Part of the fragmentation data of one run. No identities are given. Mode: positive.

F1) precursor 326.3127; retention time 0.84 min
103.0763 59
109.1019 84
111.1176 75
117.0896 50
123.1142 41
139.1466 43
167.1386 41
247.2404 62
249.2572 41
265.2581 68
267.2660 105
268.2717 98
285.2784 999
286.2805 392
287.3033 48
303.2884 257
304.2895 54

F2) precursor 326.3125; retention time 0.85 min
94.8969 53
95.0854 64
104.9824 47
109.0977 72
111.1223 53
124.1253 53
125.1329 49
137.1333 72
159.1371 64
192.1747 47
229.2124 53
252.8402 49
267.2640 107
268.2769 49
285.2771 999
286.2787 100
303.2880 302
304.2951 75

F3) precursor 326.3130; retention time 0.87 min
95.0868 109
101.0590 74
103.0743 65
109.1014 65
113.1322 68
115.0767 77
151.1466 65
153.0518 62
173.1281 71
265.2533 95
267.2686 195
268.2700 68
275.2327 100
285.2780 999
286.2818 213
303.2901 384
303.9861 71
313.9384 77

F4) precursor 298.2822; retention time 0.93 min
103.0763 53
108.0892 57
117.0904 70
121.1036 53
131.1102 75
169.0603 94
182.1607 70
193.0574 53
201.1913 55
219.1906 53
239.2378 160
240.0756 57
240.2386 61
257.2471 999
258.2489 211
275.2550 310
276.2619 81
280.1138 134

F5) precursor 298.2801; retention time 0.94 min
95.0840 72
103.0756 66
109.0991 198
111.0798 60
111.1170 58
117.0900 61
127.1474 47
145.1217 69
151.1438 82
221.2233 50
239.2360 319
257.2466 999
258.2495 154
259.2602 72
275.2566 203
276.2628 77
279.1318 57
280.1152 42

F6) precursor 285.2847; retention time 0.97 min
103.0746 999
111.0798 292
111.1148 475
117.0924 780
125.0962 329
131.0981 292
131.1163 365
139.1097 889
145.1201 378
149.1344 731
177.1616 341
187.1688 572
201.1834 304
229.2097 378
242.2399 292
243.2280 378
247.2431 317
249.2606 292

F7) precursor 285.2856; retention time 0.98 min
103.0739 999
106.0730 330
107.0863 422
109.0986 711
111.0809 412
115.0754 391
117.0897 515
125.1027 505
125.1296 340
131.1064 422
135.1178 330
139.1118 402
149.1361 350
159.1364 597
167.1419 391
173.1537 340
201.1871 463
209.1821 361

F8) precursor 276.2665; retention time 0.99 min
101.0692 100
111.0801 678
112.0822 122
126.1067 63
128.1083 193
129.0657 385
130.0506 576
147.0758 999
173.0515 77
211.1441 88
212.1376 77
213.9246 109
215.1299 68
239.1374 152
240.1227 265
257.1489 614
257.2473 245
258.1521 154

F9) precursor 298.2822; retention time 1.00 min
95.0863 80
109.1007 81
163.1498 52
169.0587 42
173.1517 45
177.1669 43
195.0323 49
219.2102 71
221.2315 55
239.2367 123
240.2357 55
257.2466 999
258.2484 203
275.2552 273
276.2610 41
279.1309 50

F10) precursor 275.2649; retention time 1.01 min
101.0705 131
111.0796 999
112.0836 131
128.1079 290
129.0656 643
130.0495 810
147.0767 682
148.0768 160
159.0668 95
173.0548 144
211.1400 183
211.9284 114
237.0661 95
239.1369 199
240.1206 189
257.1492 878
257.2464 542
258.1546 222

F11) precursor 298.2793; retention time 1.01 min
103.0743 82
109.1007 84
117.0910 102
123.0532 61
131.1080 52
149.1312 77
159.1370 41
237.2162 54
239.2370 233
240.2389 59
245.2309 46
257.2477 999
258.2514 205
275.2583 234
279.1324 62
280.1194 87
295.0914 44

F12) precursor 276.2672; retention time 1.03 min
101.0698 113
111.0800 911
128.1064 210
129.0648 479
130.0505 777
131.0518 94
143.1025 88
147.0763 623
173.0598 122
194.1171 100
212.1261 81
213.1921 78
239.1362 150
240.1226 263
257.0717 91
257.1488 999
257.2447 125
258.2466 132

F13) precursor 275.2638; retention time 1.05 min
101.0709 82
111.0799 772
128.1050 171
129.0642 256
130.0482 522
131.0508 171
147.0752 811
148.0801 117
167.0197 82
173.0567 82
187.1668 78
211.1431 135
230.9532 78
239.1413 167
240.1234 153
257.1486 999
257.2472 448
261.1070 92

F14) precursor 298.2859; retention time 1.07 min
95.0890 41
187.1639 60
195.2183 41
201.1817 43
239.2373 179
257.2465 999
258.2503 232
275.2583 227
279.1326 63
280.1162 65

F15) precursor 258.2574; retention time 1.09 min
97.0647 363
103.0752 590
107.0854 424
117.0887 348
125.0942 469
129.0680 515
130.0507 787
130.0893 333
131.1089 363
136.1214 575
147.0770 999
159.1406 515
173.1527 560
181.1560 560
201.1799 469
215.2015 515
219.2010 348
237.2184 454

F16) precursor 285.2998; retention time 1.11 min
102.0615 351
103.0749 999
111.0829 425
111.1176 415
117.0902 723
135.1154 861
139.1121 766
145.1232 595
153.1280 670
159.1366 340
171.1344 372
173.1486 680
187.1672 733
195.1777 489
201.1835 457
215.2033 372
247.2430 340
248.2457 425

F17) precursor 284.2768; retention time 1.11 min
101.0577 729
103.0755 999
112.1216 324
135.1176 472
149.1320 554
151.1417 338
153.1277 351
159.1419 338
163.1473 486
164.1519 500
167.1415 500
177.1680 459
181.1505 310
187.1659 419
191.1752 513
229.2159 513
243.2267 364
247.2401 459

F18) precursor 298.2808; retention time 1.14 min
95.0860 55
109.1044 55
123.0522 47
123.1150 82
125.1329 45
145.1241 49
187.1669 68
193.1185 49
211.0668 70
229.2192 55
237.2208 80
239.2372 100
257.2463 999
258.2508 158
275.2573 217
276.2552 47
279.1309 154
280.1152 115

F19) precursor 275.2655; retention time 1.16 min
101.0702 145
111.0801 894
112.0837 99
127.0529 80
128.1061 111
129.0654 708
130.0496 535
145.0571 124
147.0764 758
173.0540 90
173.1596 90
211.1464 124
239.1396 167
240.1207 247
244.1312 84
257.1489 999
257.2438 346
258.1526 139

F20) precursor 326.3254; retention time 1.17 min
95.0829 45
97.1029 43
103.0747 45
109.1031 91
111.0778 61
111.1160 111
123.1167 63
129.0900 74
167.1433 48
256.2851 50
265.2530 50
267.2671 149
268.2729 81
285.2781 999
286.2808 208
287.2836 48
303.2857 257
304.2894 82

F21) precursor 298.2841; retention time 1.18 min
95.0883 51
151.0513 46
169.0532 80
239.2365 228
257.2467 999
258.2510 266
262.1092 51
275.2582 292
276.2582 42
279.1263 77

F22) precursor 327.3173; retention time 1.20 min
95.0857 55
103.0749 69
109.0991 67
112.1216 43
125.0957 43
159.1346 65
224.2124 52
229.2172 57
242.9366 50
247.2435 48
248.0045 74
249.2530 69
265.2538 53
267.2676 186
268.2689 88
285.2775 999
286.2813 290
303.2875 285

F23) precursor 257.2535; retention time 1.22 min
97.0654 383
101.0701 393
103.0748 808
109.1023 393
111.0803 669
112.0802 446
121.1000 595
125.0951 468
129.0660 425
130.0555 584
147.0768 999
159.1377 393
173.1544 404
187.1667 383
201.1845 351
215.2043 372
237.2139 383
239.1347 521

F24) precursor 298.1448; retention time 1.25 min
109.0980 116
123.1158 53
131.1004 42
135.1158 44
151.1501 57
221.2233 41
237.2242 42
239.2368 132
240.2396 92
257.2466 999
258.2515 146
275.2575 290
280.1118 47
298.1407 117

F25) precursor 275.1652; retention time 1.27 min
101.0703 188
111.0801 999
128.1077 267
129.0648 635
130.0498 829
147.0758 681
148.0749 79
153.1330 85
173.0534 129
194.1228 109
231.9404 79
239.1377 359
240.1271 303
241.1191 129
257.1479 852
257.2448 229
258.1497 267
258.2528 97

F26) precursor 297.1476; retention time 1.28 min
103.0770 90
111.1176 55
117.0946 64
123.1163 53
151.1477 53
168.0183 57
169.0601 66
175.9307 68
177.1167 55
195.0407 68
239.2364 258
240.2386 53
257.2470 999
258.2490 170
275.2552 232
276.2615 95
279.1313 168
280.1159 75

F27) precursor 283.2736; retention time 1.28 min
95.0858 302
101.0997 302
103.0757 697
111.0799 999
117.0925 657
125.0963 302
135.1174 552
139.1110 473
149.1309 486
153.1296 394
163.1484 408
187.1654 697
191.1784 460
195.1752 302
201.1848 394
233.2071 421
248.2410 329
281.1351 500

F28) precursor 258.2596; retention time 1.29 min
94.8678 227
97.0622 218
98.1048 218
101.0613 209
103.0742 999
104.0921 227
109.1002 245
111.0800 581
117.0906 336
121.1000 309
129.0642 363
130.0479 709
139.1114 563
147.0764 536
148.0801 227
153.1292 227
173.1511 318
187.1671 263

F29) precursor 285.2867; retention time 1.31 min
101.0617 400
103.0760 745
109.1026 245
117.0904 999
125.0948 536
125.1329 509
131.1064 382
145.1207 345
149.1306 663
159.1340 391
167.1423 309
173.1535 282
195.1728 245
215.1985 427
243.2249 291
247.2366 382
263.0962 263
265.2497 282

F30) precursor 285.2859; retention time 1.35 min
103.0748 999
111.0796 341
111.1150 280
117.0896 606
124.1208 303
125.0955 265
135.1159 378
157.1220 280
160.1343 341
167.1425 273
173.1561 295
187.1690 265
191.1761 265
201.1839 378
215.2020 325
229.2146 470
283.1482 265
283.2542 280

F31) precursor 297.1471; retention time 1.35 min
103.0746 152
109.1002 95
112.1195 60
125.1395 60
135.1143 110
145.1169 62
169.0532 95
170.0576 62
239.2354 305
252.1293 62
257.2467 999
258.2513 402
259.2609 65
262.1007 70
275.2564 275
276.2523 90
279.1227 65
280.1118 110

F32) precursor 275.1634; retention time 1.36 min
101.0702 161
102.0756 62
111.0801 931
128.1066 135
129.0648 558
130.0492 703
147.0757 520
148.0821 55
167.1406 55
173.0577 88
194.1144 139
204.0127 55
239.1361 199
240.1199 126
257.1487 999
257.2476 139
258.1499 329
258.2410 79

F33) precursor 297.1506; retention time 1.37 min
98.1057 69
103.0754 56
111.1134 59
124.1186 61
129.1026 64
153.1256 54
158.8488 73
169.0567 127
239.2330 125
257.1898 61
257.2463 999
257.3077 56
258.2506 137
275.2565 274
276.2542 98
279.1275 76
280.1148 69
295.1940 64

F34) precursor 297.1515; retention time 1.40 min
97.1020 59
109.1002 51
125.0973 70
135.1213 53
138.1330 51
151.0472 86
167.1366 66
169.0593 125
236.0633 55
239.2374 198
245.2321 53
257.2459 999
258.2496 227
275.2566 156
276.2550 97
278.1727 53
279.1276 165
280.1118 95

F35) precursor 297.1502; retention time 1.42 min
103.0792 40
109.1023 50
111.1134 61
123.0568 46
123.1139 61
167.1432 52
169.0635 70
170.0577 68
195.1656 59
215.1965 40
239.2347 199
240.2381 50
257.2464 999
258.2524 185
275.2563 222
279.1350 117

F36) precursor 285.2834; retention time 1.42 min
97.1039 597
103.0749 865
117.0910 537
125.1307 507
131.1032 731
135.1132 448
139.1116 462
145.1241 582
149.1303 522
153.1242 775
159.1377 582
181.1538 597
187.1707 686
191.1811 448
201.1835 999
209.1831 537
229.2163 641
243.2331 462

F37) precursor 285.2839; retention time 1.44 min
95.0854 444
103.0755 988
111.1154 533
117.0914 832
131.1075 933
135.1167 999
139.1141 544
145.1245 644
149.1342 433
153.1265 488
159.1365 477
167.1437 466
187.1663 511
201.1830 455
229.2115 455
233.2135 444
243.2322 488
265.2460 621

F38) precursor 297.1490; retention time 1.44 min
103.0757 143
107.0458 70
123.1142 85
131.1064 134
151.0485 73
152.0329 76
153.1320 79
195.1767 67
211.0669 106
222.2269 70
229.2163 73
239.2344 255
257.2477 999
258.2500 267
259.2552 106
275.2587 519
279.1298 131
280.1167 225

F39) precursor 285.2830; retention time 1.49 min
103.0754 999
109.1029 555
117.0905 715
121.1005 888
123.1217 531
125.0965 740
131.1055 740
135.1159 395
139.1107 444
149.1302 531
153.1266 432
159.1371 395
163.1461 407
173.1551 444
181.1598 419
187.1711 703
222.0433 382
247.2445 481

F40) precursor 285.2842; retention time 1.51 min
95.0889 422
97.1031 490
103.0740 740
109.0997 605
111.0804 567
111.1163 778
117.0910 999
123.1159 758
125.0978 422
135.1172 778
139.1108 634
149.1343 567
151.1515 442
159.1381 874
163.1479 422
187.1652 451
243.2296 548
265.2526 720

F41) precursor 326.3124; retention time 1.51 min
95.0868 57
103.0752 46
109.1009 76
111.1165 88
139.1111 46
151.1507 53
179.1865 46
193.1876 50
195.1740 59
205.1957 48
223.2164 48
224.9083 57
267.2685 156
285.2779 999
286.2790 324
287.2841 74
303.2904 219
312.2744 50

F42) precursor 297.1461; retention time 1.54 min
97.1000 72
109.1044 45
146.1342 55
148.0608 45
151.1466 47
169.0578 44
213.0936 55
218.9052 49
221.2198 44
239.2355 273
240.2367 55
254.1475 49
257.2473 999
258.2524 127
275.2543 303
276.2610 68
278.1230 55
280.1109 74

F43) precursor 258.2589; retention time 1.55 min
95.0829 276
103.0755 448
111.0792 999
117.0899 746
121.0994 436
128.1083 459
129.0658 413
130.0502 873
145.1243 551
147.0773 677
153.1305 333
153.1649 322
173.1514 379
177.1661 390
201.1878 517
205.1786 299
220.2161 299
256.2659 345

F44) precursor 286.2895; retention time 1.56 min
97.1021 816
103.0757 647
117.0915 999
121.1016 422
125.0239 366
125.0968 605
135.1194 535
145.1254 633
159.1358 802
163.1440 549
167.1457 450
173.1539 774
181.1597 464
191.1840 408
201.1828 591
215.2001 647
225.0216 366
229.2179 380

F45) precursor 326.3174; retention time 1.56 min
95.0853 71
123.1173 52
137.1318 58
159.1363 59
167.1413 68
191.1737 49
205.1843 46
219.1906 62
230.2136 41
249.2537 70
267.2674 133
285.2781 999
286.2819 133
287.2831 45
303.2876 142
304.2866 46

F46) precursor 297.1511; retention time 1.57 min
239.2367 525
240.2388 73
257.2458 999
258.2526 97
275.2542 168
279.1324 52

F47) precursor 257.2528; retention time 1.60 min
97.0980 142
103.0739 560
109.1028 280
111.0798 471
125.0977 126
129.0675 386
130.0493 999
135.1137 171
137.1324 191
139.1120 219
145.1202 146
147.0759 776
149.1330 240
159.1351 199
173.1496 138
187.1696 276
201.1858 244
237.2234 325

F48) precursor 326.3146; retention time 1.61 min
187.1669 41
191.1783 44
267.2687 142
268.2676 41
285.2786 999
286.2827 158
303.2896 120
304.2929 42

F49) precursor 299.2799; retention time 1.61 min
95.0849 51
115.0754 57
135.1160 70
137.1315 62
159.1371 99
195.0314 75
211.0697 71
239.2371 161
240.2328 60
257.2465 999
258.2513 180
259.2498 60
262.1010 57
275.2588 280
276.2626 68
279.1326 105
280.1095 49
297.1403 438

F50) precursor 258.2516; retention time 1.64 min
103.0746 630
107.0861 170
111.0805 999
112.0846 236
115.0754 163
117.0919 400
121.1003 236
125.0944 188
128.1062 539
129.0637 672
130.0488 442
135.1173 278
145.1241 194
147.0766 666
187.1695 297
201.1808 285
240.1218 194
258.2503 448

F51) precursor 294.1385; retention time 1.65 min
103.0521 322
123.0555 339
130.0508 322
144.0101 322
149.9661 254
191.9653 322
194.0424 372
219.1729 356
221.0814 356
222.0906 372
233.0731 406
236.1121 372
246.9474 339
251.0794 288
259.0391 356
279.1345 626
280.1143 999

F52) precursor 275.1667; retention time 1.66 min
101.0699 140
111.0802 999
112.0839 107
128.1081 208
129.0656 542
130.0498 466
147.0759 812
148.0793 88
173.0541 112
174.0659 41
194.1181 87
211.1463 55
239.1384 204
240.1226 182
241.1246 42
257.1494 582
257.2465 107
258.1518 128

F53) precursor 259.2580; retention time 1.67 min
101.0709 75
102.0595 44
103.0756 64
111.0794 118
117.0459 44
121.0961 46
128.1083 68
129.0659 81
130.0489 75
145.1223 103
147.0752 72
187.1694 44
195.1739 63
215.2013 46
239.1410 61
239.2354 46
257.1506 230
257.2469 999

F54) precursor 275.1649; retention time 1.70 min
101.0704 156
102.0535 54
111.0805 899
112.0823 109
128.1064 324
129.0661 586
129.1099 80
130.0491 660
147.0759 999
148.0782 51
173.0542 62
194.1156 51
211.1435 102
239.1387 174
240.1221 182
257.1489 854
257.2472 127
258.1517 259

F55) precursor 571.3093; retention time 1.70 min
151.0492 81
157.8931 74
263.1028 81
267.2749 95
268.2894 91
280.1230 84
297.1415 999
298.1430 120
325.0288 81
388.0306 77
425.5041 84
437.1228 77
483.8498 77
492.9315 77
505.7573 113
510.3326 81
519.5859 91
520.4518 88

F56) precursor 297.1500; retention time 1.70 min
113.1343 93
130.9297 57
135.1144 55
152.0327 53
153.1256 55
157.1669 55
185.0225 67
239.2372 575
240.2453 172
257.2472 999
258.2508 366
275.2596 259
276.1173 57
276.2604 67
277.1953 103
279.1253 67
280.1181 151
290.1873 57

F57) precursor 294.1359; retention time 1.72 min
120.0831 396
147.0706 377
152.0336 377
157.0523 452
165.0702 452
166.0884 377
169.0539 698
185.1379 434
208.9032 396
221.0886 434
233.0691 358
257.0685 358
262.1125 547
270.1152 415
276.1238 452
278.2920 358
279.1311 999
280.1169 659

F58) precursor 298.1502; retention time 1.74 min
97.1039 52
103.0763 152
125.1307 74
163.1448 52
167.1449 76
169.0625 89
171.1431 52
181.1639 54
211.0715 87
239.2332 130
240.2404 72
257.2459 999
258.2521 225
259.2462 67
275.2571 368
279.1328 204
280.1172 132
281.1164 97

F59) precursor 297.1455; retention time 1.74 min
121.1011 29
125.1307 36
141.1637 30
149.1320 30
166.1653 30
209.9620 30
239.2362 510
240.2395 118
257.2462 701
257.8917 30
258.2503 136
263.2382 33
273.0009 34
275.2564 189
279.1363 34
280.1145 41
295.2042 41
297.1411 999

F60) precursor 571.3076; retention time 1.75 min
169.0600 102
194.0368 47
261.1168 49
267.2712 55
275.1585 66
294.1428 64
297.1417 999
298.1468 102
383.3452 64
405.1016 49
442.3884 49
482.3771 58
482.9667 51
500.8999 53
512.0542 49
513.9275 69
521.6000 51
522.8948 51

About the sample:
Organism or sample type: Homo sapiens
MS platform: maXis
Sample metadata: material: skin swab
Dataset: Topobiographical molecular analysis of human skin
